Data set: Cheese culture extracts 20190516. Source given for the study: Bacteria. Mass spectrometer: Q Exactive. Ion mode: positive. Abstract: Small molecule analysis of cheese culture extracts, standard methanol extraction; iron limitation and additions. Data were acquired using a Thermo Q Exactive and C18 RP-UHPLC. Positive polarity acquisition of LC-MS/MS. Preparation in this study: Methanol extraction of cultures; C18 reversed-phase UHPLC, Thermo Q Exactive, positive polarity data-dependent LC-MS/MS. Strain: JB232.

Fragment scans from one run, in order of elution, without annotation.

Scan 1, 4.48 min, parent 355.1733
{"peaks": [[54.9662,4],[116.0688,6],[207.9119,7],[211.0948,11],[355.1732,100]]}

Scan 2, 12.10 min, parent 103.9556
{"peaks": [[55.9349,18],[60.9869,5],[62.9295,61],[71.9297,3],[72.9375,6],[78.9973,15],[84.9599,6],[90.9476,3],[97.0077,100],[99.0033,5]]}
